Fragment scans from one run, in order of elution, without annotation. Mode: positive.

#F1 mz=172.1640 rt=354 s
132.0689 <100>
145.0760 <35>
131.0609 <34>
105.0706 <10>
119.0597 <10>
133.0779 <9>
104.0432 <9>
160.0821 <7>
118.0541 <7>
142.0638 <7>

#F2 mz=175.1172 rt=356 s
132.0685 <100>
131.0609 <35>
145.0761 <21>
133.0710 <10>
119.0607 <8>
146.0818 <4>
159.0945 <3>
157.0741 <3>
105.0579 <3>
104.0470 <2>

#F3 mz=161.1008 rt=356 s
132.0684 <100>
145.0782 <73>
131.0598 <64>
146.0848 <42>
119.0577 <23>
133.0759 <13>
141.0322 <13>
146.0208 <12>
104.0484 <12>
117.9611 <11>

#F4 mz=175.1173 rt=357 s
132.0693 <100>
131.0604 <28>
145.0772 <15>
133.0711 <9>
119.0604 <7>
146.0807 <5>
173.1166 <3>
158.0904 <3>
145.1074 <2>
134.0806 <2>

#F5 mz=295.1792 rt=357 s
149.0241 <100>
119.0844 <14>
277.1806 <11>
212.9266 <11>
121.0983 <10>
189.1298 <9>
173.1370 <9>
219.1148 <9>
205.0395 <8>
262.1601 <8>

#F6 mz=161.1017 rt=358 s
132.0696 <100>
131.0614 <40>
119.0628 <25>
146.0816 <15>
145.0758 <11>
123.0037 <11>
130.0350 <10>
117.9591 <9>
121.0261 <9>
88.9592 <9>

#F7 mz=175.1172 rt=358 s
132.0681 <100>
131.0606 <39>
145.0760 <19>
133.0728 <13>
119.0589 <9>
98.9746 <5>
159.0913 <5>
146.0826 <5>
120.0583 <4>
118.0503 <3>

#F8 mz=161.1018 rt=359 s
132.0669 <100>
145.0770 <50>
146.0834 <41>
131.0585 <30>
133.0700 <19>
119.0606 <18>
117.9610 <12>
98.9743 <10>
103.0334 <9>
118.0539 <9>

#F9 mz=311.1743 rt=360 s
209.1197 <100>
149.0245 <96>
210.1226 <23>
281.1249 <19>
153.0530 <16>
237.1162 <16>
111.0423 <15>
150.0228 <15>
155.9709 <14>
125.0633 <14>

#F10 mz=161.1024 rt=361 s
132.0674 <100>
131.0603 <44>
145.0745 <42>
159.0869 <12>
53.0240 <12>
91.0533 <11>
123.0779 <11>
122.0278 <10>
104.9944 <10>
104.0450 <8>

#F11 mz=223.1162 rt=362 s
195.0932 <100>
208.0992 <20>
207.0940 <19>
194.0839 <15>
196.0969 <12>
136.9277 <7>
140.9570 <6>
176.9845 <6>
193.0721 <6>
85.1170 <6>

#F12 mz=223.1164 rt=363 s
195.0925 <100>
208.0982 <34>
194.0808 <32>
207.0951 <24>
119.0477 <17>
98.9783 <16>
180.0687 <15>
149.0205 <15>
118.0712 <14>
167.0717 <14>

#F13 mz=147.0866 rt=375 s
132.0686 <100>
131.0609 <48>
133.0712 <10>
119.0599 <8>
104.0498 <4>
92.0475 <2>

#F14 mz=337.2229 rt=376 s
215.0976 <100>
197.0865 <85>
214.9629 <79>
109.1014 <77>
127.0360 <76>
335.2180 <75>
292.9945 <60>
322.1872 <54>
230.1236 <49>
273.1430 <45>

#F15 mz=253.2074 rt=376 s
141.0922 <100>
127.0745 <20>
113.0591 <18>
197.1595 <14>
153.1266 <13>
142.0928 <10>
167.1479 <10>
121.1005 <9>
197.0910 <9>
167.1058 <8>

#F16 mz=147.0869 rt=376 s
132.0686 <100>
131.0607 <60>
119.0597 <13>
133.0716 <8>
104.0488 <3>
92.0493 <3>

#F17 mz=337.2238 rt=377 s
182.0807 <100>
129.0504 <70>
195.0962 <66>
129.0685 <60>
193.0083 <57>
223.0324 <55>
215.0967 <54>
235.0638 <54>
253.1747 <54>
274.9633 <54>

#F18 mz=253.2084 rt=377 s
141.0921 <100>
113.0609 <30>
135.1185 <24>
127.0752 <21>
153.0905 <18>
169.1311 <15>
142.0914 <15>
132.9583 <14>
197.1507 <13>
167.1375 <12>

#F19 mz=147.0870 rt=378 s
132.0684 <100>
131.0618 <47>
119.0601 <13>
133.0706 <11>
104.0506 <2>

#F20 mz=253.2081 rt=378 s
141.0913 <100>
132.9565 <34>
127.0725 <22>
113.0578 <19>
142.0947 <18>
169.1235 <16>
197.1567 <13>
128.0850 <13>
155.1043 <13>
87.0508 <12>

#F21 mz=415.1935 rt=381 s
119.0877 <100>
120.0877 <39>
135.0850 <21>
123.0144 <17>
331.8648 <16>
105.0730 <14>
262.9987 <14>
249.1950 <14>
316.9055 <14>
121.0964 <13>

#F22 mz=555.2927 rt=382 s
141.1131 <100>
119.0854 <20>
112.0892 <19>
437.1947 <10>
456.2518 <10>
413.2292 <9>
399.1343 <8>
456.0506 <8>
112.1217 <8>
229.0030 <8>

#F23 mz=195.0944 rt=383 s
121.0270 <100>
149.0585 <35>
95.0484 <21>
167.0709 <16>
139.0813 <13>
150.0664 <13>
122.0633 <12>
193.1112 <12>
86.9489 <11>
182.0813 <11>

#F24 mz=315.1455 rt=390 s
233.1663 <100>
211.0252 <92>
256.9922 <88>
257.1089 <87>
116.0165 <83>
257.1325 <83>
147.0943 <82>
175.0760 <82>
285.0654 <82>
170.9849 <80>

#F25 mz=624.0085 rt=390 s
622.0280 <100>
540.0046 <12>
558.0137 <6>
393.9662 <5>
475.9954 <4>
477.9856 <4>
455.9894 <3>
352.9411 <3>
413.9783 <3>
541.0085 <2>

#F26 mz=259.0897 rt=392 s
98.9745 <100>
131.0578 <30>
232.0900 <25>
129.0454 <25>
132.9532 <21>
232.8374 <20>
156.8925 <20>
143.9972 <19>
132.0694 <18>
159.0019 <18>

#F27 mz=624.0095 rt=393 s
622.0276 <100>
540.0067 <13>
477.9891 <7>
455.9906 <4>
475.9971 <4>
558.0168 <3>
413.9865 <3>
393.9707 <3>
541.0090 <3>
351.9658 <2>

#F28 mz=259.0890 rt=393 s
129.0443 <100>
232.0873 <62>
98.9761 <54>
131.0615 <50>
147.0504 <47>
130.0425 <30>
157.0675 <23>
206.0803 <19>
194.1318 <16>
233.0943 <16>

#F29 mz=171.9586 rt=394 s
132.0674 <100>
131.0605 <38>
158.0813 <22>
146.0797 <17>
84.8751 <12>
131.9744 <11>
133.0900 <10>
145.0724 <10>
95.0977 <10>
99.1228 <9>

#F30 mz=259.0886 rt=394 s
129.0444 <100>
131.0575 <96>
147.0567 <57>
98.9751 <57>
232.0880 <50>
130.0484 <43>
157.0650 <35>
156.0571 <33>
233.0908 <27>
132.0651 <25>

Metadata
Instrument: impact
Sample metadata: material: sea spray aerosol; extract: aerosol headspace collection; method: injection 10 uL
Study: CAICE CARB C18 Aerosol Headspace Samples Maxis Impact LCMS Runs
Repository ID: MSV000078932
